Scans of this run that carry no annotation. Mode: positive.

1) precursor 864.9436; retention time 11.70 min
99.076 26
115.073 17
117.089 18
157.119 65
158.123 13
166.126 17
175.130 100
176.135 26
177.129 15
221.129 22
233.172 38
234.180 16
291.214 24
292.219 16
337.098 13
407.296 21
482.970 14
862.937 14

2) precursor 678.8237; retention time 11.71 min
337.103 49
338.106 6
365.134 100
366.137 20

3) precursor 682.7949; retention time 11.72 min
175.129 5
233.170 4
337.102 43
338.106 16
365.135 100
366.138 38
367.139 8
682.793 10

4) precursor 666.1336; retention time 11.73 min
115.070 32
117.088 70
157.119 66
175.130 100
186.121 56
233.174 82
291.216 47
331.210 32
380.242 29
389.247 59
390.252 28
438.290 33
447.290 99
467.301 45
503.317 33
505.332 75
563.377 45
621.415 50

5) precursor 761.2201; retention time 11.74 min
115.071 57
117.087 89
157.118 46
175.128 100
197.111 27
215.142 47
233.172 62
244.158 39
291.216 34
389.248 27
409.261 34
445.230 35
447.287 42
505.333 54
563.372 40
621.416 46
679.455 42
737.504 45

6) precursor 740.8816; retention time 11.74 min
115.070 17
117.088 69
157.118 28
175.129 51
195.118 22
197.109 18
215.161 19
233.170 100
235.158 21
267.170 18
273.196 21
291.210 38
390.251 19
419.254 20
477.305 18
563.373 29
621.415 21
709.482 21

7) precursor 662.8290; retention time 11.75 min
117.088 74
137.103 21
157.119 28
175.130 83
215.152 22
226.949 33
233.173 100
273.178 22
291.212 38
313.197 21
389.247 44
429.278 29
447.292 50
503.322 23
505.331 50
563.372 39
564.377 29
621.414 46

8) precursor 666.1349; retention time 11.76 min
115.072 61
117.086 63
157.101 24
175.129 100
186.121 30
215.143 29
233.172 73
273.183 30
380.243 26
380.743 25
389.250 60
447.293 78
467.307 28
503.317 26
505.338 66
561.358 29
563.374 63
621.409 45

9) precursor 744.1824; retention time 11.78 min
99.075 33
115.071 29
117.088 71
133.082 32
157.118 40
165.096 27
175.130 100
215.163 21
233.174 82
234.176 19
273.182 16
291.215 18
389.244 20
419.269 16
563.384 20
621.420 23
679.451 27
709.469 22

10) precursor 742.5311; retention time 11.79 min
99.075 16
115.071 24
117.086 63
133.081 17
157.120 44
159.135 24
175.129 74
186.120 18
233.174 100
291.218 29
361.226 15
447.293 21
477.299 20
621.415 18
679.451 20
681.434 15
737.494 19
739.494 17

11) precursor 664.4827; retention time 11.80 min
115.070 34
117.087 92
137.101 17
157.119 28
175.130 100
186.122 39
233.171 80
291.216 29
313.197 17
380.241 20
389.250 38
447.290 77
448.298 19
496.327 19
505.336 50
545.365 22
563.377 40
621.423 47

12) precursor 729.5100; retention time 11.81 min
117.087 75
157.119 32
161.113 29
175.130 100
186.120 33
215.141 27
233.024 20
233.170 48
244.165 43
302.204 23
313.195 27
438.278 29
503.318 32
511.337 22
545.365 29
563.371 41
591.386 26
593.388 22

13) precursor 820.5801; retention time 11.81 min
99.077 15
115.074 39
117.087 68
133.082 25
157.118 36
160.139 18
175.130 100
176.130 16
215.155 28
233.173 29
291.216 46
311.211 19
349.259 22
447.302 19
521.336 15
751.564 17
817.708 22
820.576 24

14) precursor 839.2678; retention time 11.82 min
99.079 28
117.088 49
157.118 34
158.959 19
173.112 18
175.130 100
233.173 60
350.229 13
478.304 16
494.838 14
497.822 15
498.895 14
563.375 15
566.890 20
584.891 14
620.388 15
835.918 14
837.235 17

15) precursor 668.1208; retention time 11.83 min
117.087 20
157.119 21
175.130 41
186.121 22
233.173 37
244.162 27
291.218 23
380.245 26
389.248 49
438.290 31
447.295 44
467.302 32
496.331 24
505.335 27
506.336 27
563.375 35
621.413 43
668.122 100

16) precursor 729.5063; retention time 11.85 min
115.071 37
117.086 52
157.118 36
175.129 100
191.130 25
197.112 24
206.137 19
215.144 21
233.172 61
291.213 33
351.229 24
419.253 24
447.287 43
535.347 22
549.357 20
621.416 32
637.421 23
679.459 24

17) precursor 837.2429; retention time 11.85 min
99.076 40
115.069 29
117.087 68
157.119 100
175.130 78
177.104 18
233.172 58
234.173 17
251.182 16
273.179 16
291.215 21
349.258 19
495.347 26
739.478 15
834.917 17
835.251 21
835.587 14
837.236 16

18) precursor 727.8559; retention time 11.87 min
87.042 33
99.077 45
115.070 41
117.086 100
157.119 87
175.130 84
191.123 25
215.163 43
233.173 66
244.164 33
291.215 53
409.766 31
447.290 41
463.278 33
505.331 37
521.335 31
563.383 29
591.386 25

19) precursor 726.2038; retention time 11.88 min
89.053 16
115.072 45
117.086 53
157.115 41
175.129 100
226.947 17
233.172 98
249.165 16
291.214 28
324.225 16
337.100 16
389.247 24
405.247 21
447.287 33
475.313 17
505.345 21
563.383 16
579.369 19

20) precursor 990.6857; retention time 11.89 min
101.095 13
117.086 29
175.131 15
233.173 23
244.165 21
273.183 18
389.253 20
447.286 13
679.455 23
737.516 18
795.540 20
853.587 13
987.196 59
987.703 100
987.796 13
988.217 73
988.702 36
990.695 98

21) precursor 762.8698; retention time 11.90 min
117.088 94
157.120 61
175.130 93
186.120 52
233.169 81
244.163 51
273.181 61
380.244 46
389.247 45
447.289 92
505.331 64
563.374 44
621.419 48
679.462 75
737.503 49
760.182 76
760.512 100
760.846 72

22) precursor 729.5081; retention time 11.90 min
115.069 26
117.087 98
157.118 62
175.129 88
186.120 37
191.129 20
215.145 20
215.162 21
233.170 100
291.214 49
389.249 41
447.292 38
504.323 25
505.332 27
563.377 22
621.412 27
637.414 30
679.466 20

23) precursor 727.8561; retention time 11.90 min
99.077 30
115.071 42
117.087 81
157.119 30
175.128 100
186.121 34
209.134 20
215.159 25
233.175 68
234.176 25
291.211 46
347.203 25
389.248 23
447.294 25
505.339 25
521.325 25
579.372 24
695.448 34

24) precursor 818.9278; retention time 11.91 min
99.075 27
115.073 34
117.086 100
157.119 51
175.130 95
233.172 82
244.164 19
262.193 16
291.216 25
349.259 21
371.225 13
389.254 15
402.780 13
447.276 12
474.356 14
579.364 15
795.543 13
816.676 14

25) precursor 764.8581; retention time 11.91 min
115.070 37
157.120 39
175.131 82
186.120 66
215.144 74
233.172 90
244.163 52
291.217 42
438.282 56
447.294 50
467.306 33
505.339 70
506.337 38
525.343 35
563.375 45
621.413 44
737.499 64
764.849 100

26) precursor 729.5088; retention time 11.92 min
99.075 27
115.074 38
117.088 83
157.120 47
159.134 29
175.131 100
233.172 96
291.215 32
347.198 26
389.250 44
405.245 29
417.262 26
447.288 28
504.320 31
505.331 31
563.375 33
621.409 25
679.462 35

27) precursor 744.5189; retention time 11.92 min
99.076 40
115.071 45
117.087 100
157.122 42
175.129 73
215.140 39
233.173 58
389.249 30
391.228 28
447.289 30
449.269 35
563.376 35
621.409 35
623.403 37
679.471 36
681.452 33
737.498 35
739.501 34

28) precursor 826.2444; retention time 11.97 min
99.076 28
115.070 16
117.089 34
157.117 28
175.130 100
191.124 18
233.171 35
237.156 24
244.167 15
291.210 15
521.336 21
678.451 22
737.514 21
822.239 28
823.558 41
823.887 72
824.217 70
824.561 26

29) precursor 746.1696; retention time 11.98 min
99.076 45
117.086 89
157.117 37
175.129 78
233.172 59
234.175 39
333.182 32
380.244 34
391.232 42
410.254 34
447.295 52
449.268 45
468.293 58
505.324 34
526.341 38
680.459 44
681.450 43
746.169 100

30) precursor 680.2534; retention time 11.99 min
337.102 47
338.104 8
365.134 100
366.138 23

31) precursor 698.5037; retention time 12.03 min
99.078 16
115.073 22
117.087 20
158.961 21
175.130 100
216.918 17
226.947 18
233.169 33
244.163 17
291.219 32
315.201 15
337.102 26
355.276 20
381.113 18
391.261 16
414.271 15
489.323 16
696.215 15

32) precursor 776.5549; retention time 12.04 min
99.074 26
115.069 19
117.087 48
157.116 46
175.130 100
197.109 20
226.945 18
233.173 61
291.211 20
365.134 21
373.237 27
386.951 15
431.278 20
545.372 16
680.463 16
709.516 57
710.513 24
737.497 22

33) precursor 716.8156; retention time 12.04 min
115.070 25
117.086 32
175.129 61
186.121 33
291.214 30
409.267 36
447.292 34
453.294 31
482.314 21
505.335 22
535.344 37
540.358 21
593.393 26
621.416 36
651.421 36
679.445 22
709.456 21
716.817 100

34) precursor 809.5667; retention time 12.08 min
99.076 33
115.072 60
117.086 74
157.120 79
175.126 70
177.113 46
186.126 24
206.136 30
233.171 67
291.212 29
302.208 23
331.217 34
337.102 100
419.256 32
781.521 22
796.536 36
807.233 34
807.896 24

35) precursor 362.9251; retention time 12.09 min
105.030 100
106.030 6
107.036 5
160.962 4
163.070 43
164.082 8

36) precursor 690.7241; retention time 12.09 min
115.071 33
117.088 62
157.118 50
166.119 25
175.128 100
215.159 30
233.170 63
313.272 54
314.268 41
337.099 30
389.246 28
435.288 28
621.904 29
629.369 26
667.783 57
680.461 26
687.131 27
687.816 29

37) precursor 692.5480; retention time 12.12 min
89.054 6
115.073 6
117.086 12
175.134 12
176.130 5
216.917 6
226.955 6
233.172 6
234.169 5
353.284 5
379.148 5
380.238 8
409.777 5
585.366 5
667.441 7
667.782 6
668.447 5
692.549 100

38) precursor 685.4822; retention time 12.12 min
117.085 38
157.117 25
175.128 70
186.119 19
233.172 18
239.234 27
291.213 22
313.272 100
314.273 54
331.285 38
366.144 16
447.282 31
505.338 19
525.342 17
563.380 38
621.419 43
679.457 24
682.453 34

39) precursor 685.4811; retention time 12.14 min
117.088 33
157.124 21
175.128 63
186.119 28
226.948 18
233.171 33
239.232 38
302.211 18
313.269 100
314.270 19
339.285 17
365.134 17
447.281 26
505.332 26
563.383 34
621.419 23
679.457 26
682.192 17

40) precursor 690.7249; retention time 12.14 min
115.071 70
117.085 100
157.118 84
175.131 32
219.151 31
233.170 83
313.271 70
314.271 32
319.170 42
337.103 36
365.129 34
377.169 30
429.269 34
505.327 30
667.783 31
686.806 42
687.140 61
687.476 44

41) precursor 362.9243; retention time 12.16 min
90.975 21
90.994 7
97.061 7
105.029 100
106.032 22
135.103 7
143.079 5
158.956 9
163.071 43
174.069 5
322.159 5
361.168 8

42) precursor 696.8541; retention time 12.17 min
115.073 32
117.087 86
157.118 49
166.123 19
175.130 64
215.144 23
226.949 19
233.170 100
234.173 23
237.154 18
375.231 23
407.298 24
447.296 39
505.335 36
506.333 21
549.355 24
665.449 27
693.553 32

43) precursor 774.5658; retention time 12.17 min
115.072 19
117.087 61
133.084 21
157.117 46
175.132 50
177.107 25
226.948 22
233.172 100
244.162 21
273.185 23
291.220 29
332.217 15
362.924 18
541.403 17
660.495 17
679.464 22
709.518 28
774.565 19

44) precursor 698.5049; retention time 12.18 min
99.074 33
115.071 44
117.087 82
157.118 72
175.131 100
215.159 25
226.953 25
233.175 95
291.215 27
389.254 24
433.272 26
438.282 33
491.315 28
505.326 30
549.355 30
563.377 39
608.405 29
665.452 32

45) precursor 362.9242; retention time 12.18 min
77.036 6
90.971 8
105.029 100
106.031 14
163.073 18
174.091 5
278.130 5

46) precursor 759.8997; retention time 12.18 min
115.069 19
117.088 35
157.120 42
159.134 18
175.129 100
186.122 33
233.173 53
244.166 21
273.189 23
291.214 31
389.250 21
445.231 32
447.293 26
505.335 24
563.370 35
621.415 28
679.462 34
691.545 34

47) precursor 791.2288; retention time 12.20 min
99.075 26
115.072 34
117.088 80
157.118 58
175.128 100
176.138 12
177.114 21
186.119 13
197.111 13
206.138 13
215.162 14
231.153 12
233.172 59
291.213 22
447.307 12
505.332 11
628.584 11
737.507 11

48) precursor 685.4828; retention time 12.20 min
117.086 100
157.116 32
175.130 35
186.120 23
233.172 30
273.185 20
291.216 19
313.276 37
365.140 20
367.135 32
389.247 29
447.292 41
467.310 40
505.331 32
506.343 21
563.376 40
621.415 35
679.448 24

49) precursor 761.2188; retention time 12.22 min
99.076 28
115.071 22
117.087 94
157.119 42
175.130 100
186.120 38
233.172 100
273.184 32
291.211 37
389.248 24
445.232 40
447.288 30
467.303 33
505.325 24
563.370 35
621.412 30
679.457 33
737.499 30

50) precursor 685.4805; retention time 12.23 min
87.038 23
99.075 25
117.086 100
157.117 30
175.130 46
186.116 33
233.171 65
291.214 30
380.241 31
389.249 48
390.258 30
447.287 35
505.331 53
554.373 30
563.368 37
621.421 32
679.454 30
680.457 24

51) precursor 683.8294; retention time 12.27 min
117.087 44
157.118 26
175.129 61
233.172 35
244.162 15
291.214 18
337.102 40
338.108 48
365.133 51
366.135 100
367.142 32
389.252 20
447.289 29
467.303 20
505.330 25
563.380 21
621.412 34
679.454 28

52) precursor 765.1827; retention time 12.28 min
115.071 28
117.089 50
157.120 53
175.129 92
186.120 41
233.168 44
273.190 30
389.246 45
391.226 28
438.283 29
447.294 33
467.804 32
505.330 38
525.348 29
563.372 37
737.498 31
739.497 28
765.185 100

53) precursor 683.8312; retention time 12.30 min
115.071 26
117.086 55
137.102 20
157.119 30
175.129 59
233.173 41
291.217 27
337.103 43
338.105 40
365.134 64
366.136 100
389.253 29
438.284 20
447.293 42
505.335 38
563.375 29
621.415 28
679.457 51

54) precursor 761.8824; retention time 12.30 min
99.075 25
115.072 38
117.088 56
157.120 58
159.135 28
175.129 100
186.120 31
215.144 27
233.170 69
244.161 37
291.213 38
389.252 22
445.230 41
447.304 23
505.331 27
563.375 25
679.461 27
737.501 38

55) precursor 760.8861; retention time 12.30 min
99.077 21
115.071 18
117.086 61
157.119 46
175.131 100
186.121 18
215.145 20
233.172 68
273.191 22
291.213 51
349.255 20
447.296 41
496.326 18
505.333 25
563.374 26
621.419 21
679.458 21
737.507 32

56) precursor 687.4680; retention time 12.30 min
115.069 31
117.087 47
157.117 27
175.129 67
186.120 30
233.171 46
380.240 38
389.251 80
438.287 31
447.289 92
467.307 34
505.334 49
563.381 86
564.375 26
621.423 31
679.455 65
680.463 31
687.471 100

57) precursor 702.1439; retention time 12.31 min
117.087 80
157.120 32
175.130 58
186.121 44
226.948 34
233.170 56
389.251 52
402.255 32
431.281 27
433.278 42
447.293 53
460.297 26
467.307 34
489.318 28
608.406 30
621.423 36
665.442 35
702.145 100

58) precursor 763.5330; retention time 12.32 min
99.076 17
115.071 69
117.087 56
157.117 44
175.130 100
186.120 31
215.161 24
226.947 19
233.173 73
244.167 24
291.215 50
380.240 18
447.293 26
505.338 41
563.379 28
621.420 28
679.458 30
737.506 31

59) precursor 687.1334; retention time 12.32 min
115.071 28
117.088 40
157.119 34
175.127 41
186.121 34
233.175 36
273.184 27
389.246 40
409.270 25
438.290 21
447.291 34
467.310 22
505.333 47
563.376 36
621.413 38
679.460 34
685.470 17
687.133 100

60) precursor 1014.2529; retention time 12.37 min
99.074 46
117.083 38
157.118 47
159.137 43
175.128 68
233.171 100
235.155 32
244.163 50
270.708 39
273.187 33
290.726 44
302.210 62
331.224 44
505.343 40
563.377 35
737.508 44
795.566 38
1014.255 68

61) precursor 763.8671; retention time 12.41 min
87.039 23
99.077 29
117.087 82
137.101 28
157.119 59
175.131 100
186.120 31
233.173 88
244.164 27
273.185 48
291.220 37
447.288 24
505.337 29
563.372 24
621.416 33
679.466 31
737.505 31
761.555 61

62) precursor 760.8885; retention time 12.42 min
99.077 32
115.073 36
117.088 70
157.118 26
175.130 75
186.121 22
215.144 23
215.157 20
233.173 100
273.184 31
291.213 28
445.229 27
447.297 19
505.333 21
621.411 20
679.459 25
737.499 25
739.482 21

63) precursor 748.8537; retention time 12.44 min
115.071 71
117.086 84
157.119 95
175.129 100
186.123 55
209.131 32
215.143 50
233.171 97
255.152 50
291.210 53
325.223 36
389.253 33
417.259 34
446.279 41
447.287 54
489.307 39
491.316 34
679.450 45

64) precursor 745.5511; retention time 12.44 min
115.072 28
117.088 41
157.120 31
159.134 30
175.129 100
186.118 22
191.129 25
215.155 23
226.945 37
233.175 55
281.177 18
291.219 29
362.924 24
447.293 17
463.288 20
489.327 17
492.326 19
737.515 22

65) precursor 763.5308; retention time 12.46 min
99.075 26
115.071 33
117.087 100
157.120 43
159.133 25
175.129 91
186.120 50
215.142 39
233.171 72
244.164 35
291.212 30
302.204 33
409.766 25
447.286 36
505.334 30
563.381 26
679.464 25
761.543 24

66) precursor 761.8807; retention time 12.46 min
115.071 79
117.086 62
133.081 31
157.117 46
175.129 87
186.120 52
206.135 36
215.142 25
233.174 100
235.153 26
291.215 36
447.293 45
448.289 27
505.333 37
563.376 42
621.420 27
679.457 32
737.499 43

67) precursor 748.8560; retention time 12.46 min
117.086 88
157.118 56
175.128 92
186.118 43
194.121 28
233.172 100
244.163 25
371.237 32
388.240 33
405.247 33
446.285 45
447.293 35
477.303 29
505.325 29
591.370 25
621.421 34
679.455 28
695.455 41

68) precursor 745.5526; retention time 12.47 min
99.075 18
115.070 24
117.086 41
157.119 37
175.130 74
186.115 29
191.127 19
215.142 37
233.172 100
291.212 31
368.251 25
389.248 19
447.286 33
621.425 19
637.419 17
679.470 20
695.447 17
737.488 20

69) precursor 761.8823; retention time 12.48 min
99.076 32
115.070 44
117.087 85
157.120 33
175.130 99
186.124 30
233.173 100
235.158 29
291.214 46
389.248 26
445.229 30
447.296 33
449.273 28
505.334 26
621.414 24
679.464 39
737.507 25
739.479 24

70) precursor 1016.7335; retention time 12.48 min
117.085 14
118.089 10
157.122 22
158.125 9
175.133 15
215.146 11
226.954 14
233.173 33
273.186 25
302.210 13
337.103 14
444.828 10
796.543 9
853.594 16
1013.746 14
1014.256 32
1014.752 20
1016.734 100

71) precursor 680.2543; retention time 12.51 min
117.087 4
175.128 4
337.104 51
338.107 8
365.135 100
366.138 23
505.331 5

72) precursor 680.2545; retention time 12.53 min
175.129 5
337.102 43
338.107 8
365.134 100
366.137 24
447.290 5
495.260 8
551.329 7
607.389 8

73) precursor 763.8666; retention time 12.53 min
99.075 47
115.071 63
117.087 69
157.120 43
175.132 97
215.145 47
233.171 100
244.164 30
291.219 34
467.310 34
505.332 29
565.358 37
583.384 31
621.411 35
679.455 54
737.490 36
739.493 28
763.865 33

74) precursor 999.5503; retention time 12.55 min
337.103 100
338.106 19
339.113 5
685.440 10
686.434 5

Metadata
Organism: Mus musculus
Instrument: maXis
Preparation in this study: Feces extracted overnight in 70:30 methanol-water, homogenized; C18 HPLC or UPLC with water-acetonitrile 0.1% formic acid gradient; Bruker maXis qTOF, positive-ion data-dependent MS/MS.
Run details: material: feces; strain: C57BL/6NHsd
Title: Letrozole Treated Mice Fecal Metabolome
Repository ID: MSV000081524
